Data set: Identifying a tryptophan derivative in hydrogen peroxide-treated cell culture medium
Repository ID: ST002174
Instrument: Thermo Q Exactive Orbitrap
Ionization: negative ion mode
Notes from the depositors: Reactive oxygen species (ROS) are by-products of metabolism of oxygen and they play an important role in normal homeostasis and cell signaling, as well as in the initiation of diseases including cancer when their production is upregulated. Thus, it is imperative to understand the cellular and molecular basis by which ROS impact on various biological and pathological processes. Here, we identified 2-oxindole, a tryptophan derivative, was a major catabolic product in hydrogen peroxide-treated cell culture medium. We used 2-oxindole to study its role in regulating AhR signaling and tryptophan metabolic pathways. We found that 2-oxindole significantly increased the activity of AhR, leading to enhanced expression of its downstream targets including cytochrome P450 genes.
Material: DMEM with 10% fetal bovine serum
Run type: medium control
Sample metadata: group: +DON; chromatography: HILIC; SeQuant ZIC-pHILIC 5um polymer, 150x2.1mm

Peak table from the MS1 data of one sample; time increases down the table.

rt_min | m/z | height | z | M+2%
1.17 | 106.060 | 3.5e5 | - | -
1.21 | 131.035 | 2.7e6 | - | -
1.21 | 162.078 | 4.5e5 | - | -
1.21 | 135.067 | 4.0e5 | - | -
1.21 | 116.024 | 3.8e5 | - | -
1.21 | 135.055 | 2.7e5 | - | -
1.30 | 106.059 | 4.6e5 | - | -
1.30 | 200.094 | 4.2e5 | - | -
1.30 | 117.020 | 3.6e5 | - | -
1.30 | 210.078 | 3.5e5 | - | -
1.30 | 188.057 | 3.0e5 | - | -
1.30 | 214.073 | 3.0e5 | - | -
1.30 | 164.082 | 2.8e5 | - | -
1.30 | 199.073 | 2.6e5 | - | -
1.30 | 243.100 | 2.4e5 | - | -
1.41 | 106.060 | 4.3e5 | - | -
1.48 | 186.078 | 1.6e6 | - | -
1.48 | 225.089 | 4.0e5 | - | -
1.48 | 158.046 | 3.9e5 | - | -
1.66 | 82.029 | 5.2e5 | - | -
1.66 | 106.060 | 3.8e5 | - | -
1.71 | 106.059 | 3.1e5 | - | -
1.78 | 106.020 | 3.9e5 | - | -
1.81 | 106.060 | 3.0e5 | - | -
1.90 | 134.071 | 5.9e5 | - | -
1.90 | 82.029 | 5.0e5 | - | -
1.90 | 106.020 | 4.3e5 | - | -
2.21 | 204.088 | 3.1e5 | - | -
2.21 | 201.078 | 2.5e5 | 1 | -
2.23 | 216.089 | 3.9e5 | - | -
2.23 | 212.094 | 3.0e5 | - | -
2.23 | 106.021 | 2.8e5 | - | -
2.23 | 191.093 | 2.8e5 | - | -
2.55 | 885.553 | 2.8e5 | 1 | -
2.57 | 239.059 | 2.9e5 | - | -
2.59 | 485.283 | 1.1e6 | 1 | -
2.59 | 165.040 | 3.7e5 | - | -
2.63 | 107.024 | 4.2e5 | - | -
2.63 | 273.127 | 3.4e5 | 2 | -
2.63 | 697.293 | 3.1e5 | 1 | -
2.63 | 401.201 | 2.4e5 | 1 | -
2.66 | 339.200 | 2.5e7 | 1 | 4
2.66 | 387.185 | 4.4e5 | 1 | -
2.66 | 311.068 | 3.0e5 | - | -
2.66 | 325.077 | 2.8e5 | - | -
2.70 | 325.184 | 4.5e7 | 1 | 4
2.70 | 373.169 | 4.5e5 | 1 | -
2.70 | 337.184 | 4.4e5 | 1 | -
2.70 | 327.233 | 3.6e5 | 1 | -
2.70 | 311.267 | 3.1e5 | 1 | -
2.70 | 183.011 | 2.8e5 | - | -
2.72 | 311.169 | 5.1e7 | 1 | 4
2.72 | 297.153 | 2.3e7 | 1 | 4
2.72 | 283.264 | 1.5e7 | 1 | 1
2.72 | 281.249 | 7.6e6 | 1 | -
2.72 | 265.148 | 1.6e6 | 1 | -
2.72 | 309.153 | 7.9e5 | 1 | -
2.72 | 323.169 | 7.2e5 | 1 | -
2.72 | 339.233 | 7.0e5 | 1 | -
2.72 | 336.327 | 4.1e5 | 1 | -
2.72 | 269.249 | 3.9e5 | 1 | -
2.72 | 106.060 | 2.7e5 | - | -
2.72 | 325.293 | 2.6e5 | - | -
2.72 | 325.080 | 2.5e5 | - | -
2.76 | 255.233 | 3.4e7 | 1 | 1
2.76 | 279.233 | 5.8e6 | 1 | -
2.76 | 305.176 | 1.4e6 | 1 | -
2.76 | 253.217 | 1.4e6 | 1 | -
2.76 | 326.307 | 1.1e6 | 1 | -
2.76 | 447.135 | 9.1e5 | 1 | -
2.76 | 277.217 | 7.1e5 | 1 | -
2.76 | 295.137 | 6.4e5 | 1 | -
2.76 | 374.245 | 5.3e5 | 1 | -
2.76 | 241.217 | 4.5e5 | 1 | -
2.76 | 281.122 | 2.7e5 | - | -
2.79 | 227.201 | 5.4e6 | 1 | -
2.79 | 295.228 | 1.0e6 | 1 | -
2.79 | 277.145 | 4.2e5 | 1 | -
2.79 | 297.244 | 4.2e5 | 1 | -
2.79 | 301.217 | 2.7e5 | 1 | -
2.79 | 249.153 | 2.7e5 | - | -
2.83 | 257.176 | 2.4e6 | 1 | -
2.83 | 248.080 | 2.0e6 | 2 | -
2.83 | 106.020 | 4.5e5 | - | -
2.86 | 293.176 | 1.3e7 | 1 | 1
2.86 | 299.202 | 4.9e6 | 1 | 2
2.86 | 303.233 | 2.5e6 | 1 | 2
2.86 | 199.170 | 2.2e6 | 1 | -
2.86 | 298.275 | 1.9e6 | 1 | -
2.86 | 236.105 | 8.3e5 | 1 | -
2.86 | 221.154 | 6.3e5 | 1 | -
2.86 | 309.171 | 5.5e5 | 1 | -
2.86 | 241.072 | 5.4e5 | 2 | -
2.86 | 385.166 | 5.0e5 | 1 | -
2.86 | 265.108 | 4.5e5 | 1 | 14
2.86 | 219.175 | 3.9e5 | 1 | -
2.86 | 271.228 | 2.4e5 | - | -
2.89 | 185.154 | 2.8e5 | - | -
2.89 | 269.140 | 2.5e5 | - | -
2.94 | 171.138 | 1.3e6 | 1 | -
2.94 | 215.970 | 3.1e5 | - | -
3.00 | 157.122 | 3.1e6 | 1 | -
3.00 | 298.145 | 4.6e5 | - | -
3.00 | 584.359 | 4.5e5 | 1 | -
3.07 | 157.051 | 1.0e6 | - | -
3.07 | 165.040 | 4.3e5 | - | -
3.07 | 106.059 | 3.6e5 | - | -
3.10 | 556.327 | 6.6e5 | - | -
3.10 | 221.082 | 3.7e5 | 1 | -
3.10 | 223.181 | 3.0e5 | 1 | -
3.12 | 305.118 | 1.8e6 | 1 | 2
3.12 | 143.107 | 1.2e6 | 1 | -
3.17 | 182.009 | 9.2e5 | 1 | -
3.17 | 211.145 | 4.0e5 | 1 | -
3.20 | 242.176 | 1.0e6 | 1 | -
3.20 | 106.021 | 3.2e5 | - | -
3.20 | 106.060 | 3.0e5 | - | -
3.27 | 129.091 | 8.0e5 | - | -
3.27 | 82.029 | 4.0e5 | - | -
3.30 | 187.006 | 3.3e5 | - | -
3.32 | 93.033 | 2.2e6 | 1 | -
3.32 | 145.086 | 2.6e5 | - | -
3.35 | 199.076 | 2.2e7 | 1 | 1
3.35 | 164.977 | 4.0e6 | 1 | 3
3.35 | 193.099 | 1.4e6 | 1 | 3
3.35 | 194.988 | 1.3e6 | 1 | 4
3.35 | 227.071 | 5.5e5 | 1 | -
3.35 | 171.102 | 2.6e5 | - | -
3.38 | 129.055 | 5.3e6 | 1 | -
3.38 | 115.075 | 2.2e6 | 1 | -
3.38 | 207.012 | 1.1e6 | 1 | -
3.38 | 185.027 | 1.1e6 | 1 | -
3.38 | 135.075 | 8.3e5 | - | -
3.43 | 112.962 | 7.3e5 | - | -
3.46 | 113.006 | 1.3e6 | - | -
3.48 | 113.050 | 2.8e5 | - | -
3.50 | 113.007 | 1.7e6 | - | -
3.52 | 146.024 | 1.4e6 | 1 | -
3.55 | 112.984 | 2.1e8 | 1 | -
3.55 | 68.995 | 1.8e7 | 1 | -
3.55 | 166.053 | 1.1e6 | - | -
3.55 | 226.978 | 5.9e5 | 1 | -
3.57 | 174.985 | 1.9e6 | 1 | -
3.57 | 213.963 | 8.6e5 | 1 | 10
3.57 | 135.044 | 3.9e5 | 1 | 13
3.64 | 134.006 | 3.3e5 | - | -
3.66 | 113.006 | 1.4e6 | - | -
3.66 | 113.007 | 5.4e5 | - | -
3.66 | 202.029 | 4.3e5 | - | -
3.74 | 121.028 | 3.9e6 | 1 | -
3.76 | 150.001 | 7.7e6 | 1 | 4
3.81 | 149.000 | 6.1e5 | - | -
3.87 | 91.021 | 6.0e6 | - | -
3.87 | 92.021 | 2.7e5 | - | -
3.94 | 165.978 | 1.1e7 | 1 | 8
4.00 | 172.991 | 5.4e5 | 1 | -
4.17 | 121.028 | 2.4e5 | - | -
4.24 | 83.024 | 2.2e6 | 1 | -
4.28 | 114.935 | 7.0e5 | - | -
4.28 | 101.060 | 6.7e5 | - | -
4.28 | 108.039 | 2.9e5 | - | -
4.35 | 123.901 | 3.3e5 | - | -
4.35 | 116.933 | 3.1e5 | - | -
4.46 | 121.028 | 5.1e5 | - | -
4.63 | 121.040 | 1.1e6 | 1 | -
4.71 | 121.028 | 3.8e5 | - | -
4.79 | 165.077 | 3.7e5 | - | -
5.17 | 87.044 | 9.7e5 | - | -
5.31 | 133.991 | 1.4e6 | 1 | -
5.35 | 85.028 | 2.6e5 | - | -
5.47 | 109.040 | 2.7e6 | - | -
5.47 | 83.024 | 2.5e6 | - | -
5.47 | 145.051 | 1.9e6 | - | -
5.47 | 131.035 | 1.6e6 | - | -
5.47 | 91.029 | 1.5e6 | - | -
5.47 | 107.043 | 1.3e6 | 1 | 5
5.47 | 92.024 | 1.2e6 | - | -
5.47 | 133.051 | 1.2e6 | - | -
5.47 | 82.040 | 1.1e6 | 1 | 3
5.47 | 121.051 | 9.8e5 | 1 | 3
5.47 | 148.051 | 9.3e5 | 1 | -
5.47 | 136.051 | 9.2e5 | - | -
5.47 | 110.035 | 8.0e5 | 1 | -
5.47 | 186.078 | 7.9e5 | - | -
5.47 | 157.051 | 7.8e5 | 1 | -
5.47 | 171.067 | 7.7e5 | 1 | 4
5.47 | 130.040 | 7.5e5 | - | -
5.47 | 159.067 | 7.4e5 | - | -
5.47 | 150.066 | 6.9e5 | - | -
5.47 | 118.040 | 6.6e5 | - | -
5.47 | 123.055 | 6.2e5 | 1 | -
5.47 | 147.067 | 6.0e5 | - | -
5.47 | 108.019 | 4.9e5 | - | -
5.47 | 90.009 | 4.6e5 | - | -
5.47 | 138.066 | 4.5e5 | - | -
5.47 | 149.046 | 4.5e5 | - | -
5.47 | 162.066 | 4.3e5 | - | -
5.47 | 111.055 | 3.9e5 | - | -
5.47 | 68.013 | 3.8e5 | - | -
5.47 | 189.078 | 3.6e5 | - | -
5.47 | 95.024 | 3.6e5 | - | -
5.47 | 173.082 | 3.5e5 | 1 | -
5.47 | 144.056 | 3.2e5 | 1 | -
5.47 | 82.029 | 3.0e5 | - | -
5.47 | 134.071 | 3.0e5 | - | -
5.47 | 107.024 | 3.0e5 | 1 | 10
5.47 | 97.040 | 2.9e5 | - | -
5.47 | 106.020 | 2.8e5 | - | -
5.47 | 96.056 | 2.7e5 | - | -
5.63 | 166.017 | 1.2e7 | 1 | 4
5.65 | 339.983 | 5.4e5 | - | -
5.67 | 134.046 | 4.2e5 | - | -
5.76 | 115.039 | 3.4e5 | - | -
5.92 | 134.046 | 1.5e6 | 1 | -
6.03 | 132.011 | 8.2e5 | - | -
6.06 | 136.018 | 1.0e6 | - | -
6.10 | 131.035 | 4.9e5 | - | -
6.14 | 218.103 | 1.4e6 | 1 | 1
6.16 | 73.028 | 3.1e6 | 1 | -
6.21 | 152.046 | 4.9e5 | 1 | -
6.23 | 110.975 | 6.6e5 | - | -
6.25 | 131.035 | 6.2e5 | - | -
6.29 | 124.006 | 1.6e6 | 1 | 4
6.40 | 147.067 | 2.5e5 | - | -
6.52 | 93.000 | 3.2e5 | - | -
6.64 | 82.953 | 1.1e6 | - | -
6.64 | 84.950 | 4.1e5 | - | -
6.69 | 327.024 | 3.4e5 | 1 | 31
6.71 | 111.019 | 9.3e5 | 1 | 8
6.74 | 243.062 | 6.3e5 | 1 | 8
6.74 | 114.029 | 3.9e5 | - | -
6.74 | 120.044 | 3.6e5 | - | -
6.76 | 306.058 | 5.8e5 | 1 | 8
6.85 | 164.071 | 7.4e6 | 1 | -
6.85 | 174.098 | 7.3e6 | - | -
6.85 | 173.095 | 5.1e5 | - | -
6.85 | 292.140 | 2.9e5 | 1 | -
6.87 | 164.034 | 2.3e6 | 1 | -
6.87 | 120.044 | 4.0e5 | 1 | -
6.97 | 90.027 | 2.5e5 | - | -
7.08 | 131.035 | 2.6e5 | - | -
7.11 | 89.023 | 7.0e6 | - | -
7.13 | 232.924 | 2.5e5 | - | -
7.15 | 172.957 | 2.0e6 | - | -
7.15 | 154.946 | 3.2e5 | - | -
7.36 | 130.086 | 1.1e7 | 1 | -
7.36 | 136.100 | 2.4e5 | - | -
7.38 | 137.103 | 6.0e6 | - | -
7.38 | 307.017 | 3.4e5 | - | -
7.40 | 133.051 | 9.6e6 | - | -
7.40 | 128.034 | 1.1e6 | 1 | 2
7.40 | 132.048 | 3.6e5 | - | -
7.42 | 134.048 | 5.0e5 | - | -
7.59 | 267.073 | 3.3e5 | 1 | -
7.66 | 209.948 | 2.0e6 | 1 | 13
7.68 | 146.965 | 3.9e6 | - | -
7.79 | 130.086 | 8.3e6 | 1 | -
7.79 | 137.103 | 5.0e6 | 1 | -
7.81 | 131.035 | 4.3e5 | - | -
7.88 | 235.953 | 8.0e5 | - | -
7.92 | 313.931 | 2.6e5 | 1 | 8
8.00 | 131.035 | 3.6e5 | - | -
8.03 | 154.057 | 4.9e6 | - | -
8.03 | 148.043 | 1.6e6 | - | -
8.03 | 149.046 | 6.8e5 | - | -
8.05 | 146.045 | 1.0e6 | 1 | -
8.05 | 328.023 | 5.3e5 | 1 | 8
8.10 | 203.082 | 1.2e6 | 1 | -
8.17 | 171.065 | 4.6e5 | 1 | -
8.28 | 126.904 | 1.4e6 | - | -
8.55 | 173.957 | 2.9e5 | - | -
8.57 | 90.970 | 2.6e5 | - | -
8.62 | 131.035 | 3.7e5 | - | -
8.74 | 143.045 | 5.9e5 | 1 | -
8.76 | 233.078 | 9.1e5 | 1 | -
8.76 | 296.074 | 5.0e5 | 1 | -
8.86 | 106.040 | 6.8e6 | 1 | -
8.86 | 107.035 | 2.5e6 | - | -
8.86 | 109.040 | 8.5e5 | 1 | -
8.86 | 132.056 | 7.4e5 | 1 | 2
8.86 | 145.051 | 5.8e5 | 1 | 3
8.86 | 163.062 | 5.0e5 | - | -
8.86 | 131.035 | 4.6e5 | 1 | -
8.86 | 91.029 | 4.5e5 | - | -
8.86 | 92.024 | 3.9e5 | - | -
8.86 | 133.051 | 3.6e5 | 1 | 12
8.86 | 148.051 | 3.5e5 | 1 | -
8.86 | 136.051 | 3.4e5 | 1 | -
8.86 | 121.051 | 3.2e5 | 1 | -
8.86 | 120.056 | 2.7e5 | 1 | 16
8.86 | 159.067 | 2.5e5 | - | -
8.86 | 186.078 | 2.4e5 | 1 | -
8.88 | 116.071 | 6.5e6 | 1 | -
8.88 | 122.084 | 3.7e6 | 1 | -
8.88 | 117.074 | 3.2e5 | 1 | -
9.04 | 131.035 | 3.3e5 | - | -
9.11 | 119.072 | 1.0e6 | - | -
9.11 | 114.055 | 5.3e5 | 1 | 10
9.14 | 120.069 | 2.5e6 | - | -
9.34 | 202.048 | 4.7e5 | 1 | -
9.40 | 180.066 | 7.1e6 | 1 | -
9.40 | 190.093 | 7.0e6 | - | -
9.40 | 354.032 | 6.5e5 | 1 | 5
9.40 | 364.059 | 6.5e5 | 1 | 6
9.40 | 189.090 | 4.4e5 | - | -
9.42 | 393.150 | 4.2e5 | 1 | -
9.44 | 212.075 | 4.0e5 | - | -
9.48 | 145.051 | 3.5e5 | - | -
9.55 | 196.074 | 4.0e5 | 1 | -
9.77 | 172.957 | 3.1e6 | - | -
9.77 | 154.946 | 5.0e5 | - | -
9.77 | 100.985 | 4.9e5 | - | -
9.80 | 129.018 | 7.5e5 | 1 | -
9.80 | 135.029 | 5.8e5 | 1 | -
9.80 | 95.979 | 3.2e5 | - | -
9.84 | 94.979 | 6.5e6 | - | -
9.84 | 245.043 | 1.0e6 | 1 | 1
9.84 | 90.970 | 3.3e5 | - | -
9.84 | 76.969 | 2.9e5 | - | -
9.92 | 338.004 | 2.4e5 | - | -
9.96 | 211.001 | 3.7e6 | 1 | 1
9.96 | 164.038 | 2.0e6 | 1 | 3
9.96 | 123.901 | 3.6e5 | - | -
10.03 | 115.003 | 8.0e5 | 1 | -
10.03 | 174.828 | 7.7e5 | - | -
10.03 | 176.825 | 2.9e5 | - | -
10.06 | 170.832 | 3.9e6 | 1 | 80
10.06 | 168.835 | 2.5e6 | - | -
10.06 | 215.032 | 3.9e5 | 1 | 33
10.13 | 208.934 | 8.2e6 | 1 | 41
10.13 | 209.934 | 8.0e5 | 1 | 33
10.13 | 130.956 | 4.4e5 | - | -
10.15 | 286.912 | 1.8e6 | - | -
10.15 | 312.908 | 8.0e5 | 1 | -
10.15 | 288.909 | 7.7e5 | - | -
10.15 | 232.924 | 6.3e5 | - | -
10.15 | 181.071 | 3.3e5 | 1 | -
10.17 | 217.048 | 1.9e6 | 1 | 33
10.17 | 332.916 | 4.7e5 | 1 | 9
10.17 | 285.046 | 2.9e5 | - | -
10.20 | 254.100 | 2.7e5 | 1 | -
10.22 | 280.104 | 2.8e6 | 1 | 1
10.22 | 94.924 | 1.2e6 | - | -
10.22 | 285.114 | 5.9e5 | 1 | -
10.22 | 132.885 | 3.7e5 | - | -
10.25 | 92.927 | 1.9e6 | - | -
10.25 | 330.919 | 1.1e6 | - | -
10.25 | 128.891 | 9.5e5 | 1 | 110
10.25 | 245.043 | 2.9e5 | - | -
10.25 | 314.905 | 2.9e5 | - | -
10.25 | 329.923 | 2.4e5 | - | -
10.34 | 308.099 | 4.1e6 | 1 | 2
10.34 | 344.076 | 3.0e5 | 1 | 31
10.37 | 258.921 | 3.0e5 | - | -
10.37 | 96.986 | 2.4e5 | - | -
10.39 | 252.941 | 2.6e5 | - | -
10.42 | 198.954 | 3.8e5 | - | -
10.57 | 211.001 | 6.0e5 | 1 | -
10.57 | 97.972 | 2.5e5 | - | -
10.60 | 96.986 | 3.3e5 | - | -
10.60 | 215.089 | 2.5e5 | - | -
10.63 | 195.050 | 4.1e6 | 1 | 1
10.63 | 318.096 | 3.3e6 | 1 | 1
10.63 | 171.006 | 2.0e6 | 1 | -
10.63 | 256.095 | 4.2e5 | 1 | -
10.66 | 292.072 | 3.5e7 | 1 | 31
10.66 | 242.080 | 1.6e7 | 1 | 1
10.66 | 549.176 | 9.1e5 | 1 | 29
10.66 | 197.021 | 3.9e5 | - | -
10.69 | 142.972 | 1.5e6 | - | -
10.69 | 87.972 | 1.1e6 | - | -
10.69 | 144.969 | 4.6e5 | - | -
10.69 | 246.982 | 3.5e5 | - | -
10.69 | 346.056 | 3.0e5 | 1 | -
10.69 | 462.990 | 2.4e5 | 1 | 84
10.71 | 70.945 | 4.6e6 | - | -
10.71 | 72.942 | 3.8e6 | - | -
10.71 | 195.975 | 1.8e6 | - | -
10.71 | 193.978 | 1.5e6 | - | -
10.71 | 140.975 | 1.5e6 | - | -
10.71 | 197.973 | 9.5e5 | - | -
10.71 | 74.939 | 6.6e5 | - | -
10.71 | 248.979 | 5.9e5 | - | -
10.71 | 301.983 | 5.2e5 | - | -
10.71 | 250.976 | 4.4e5 | - | -
10.71 | 303.980 | 3.9e5 | - | -
10.71 | 123.948 | 3.7e5 | - | -
10.71 | 125.945 | 3.2e5 | - | -
10.73 | 112.984 | 4.2e6 | - | -
10.73 | 89.969 | 7.1e5 | - | -
10.73 | 83.024 | 6.4e5 | - | -
10.73 | 96.951 | 3.7e5 | - | -
10.73 | 68.995 | 2.4e5 | - | -
10.75 | 312.132 | 2.4e6 | 1 | 2
10.75 | 128.034 | 9.1e5 | 1 | -
10.78 | 96.969 | 3.0e7 | 1 | 40
10.78 | 117.018 | 2.8e6 | 1 | 1
10.78 | 131.034 | 1.0e6 | 1 | -
10.78 | 145.050 | 4.5e5 | - | -
10.78 | 348.108 | 3.5e5 | - | -
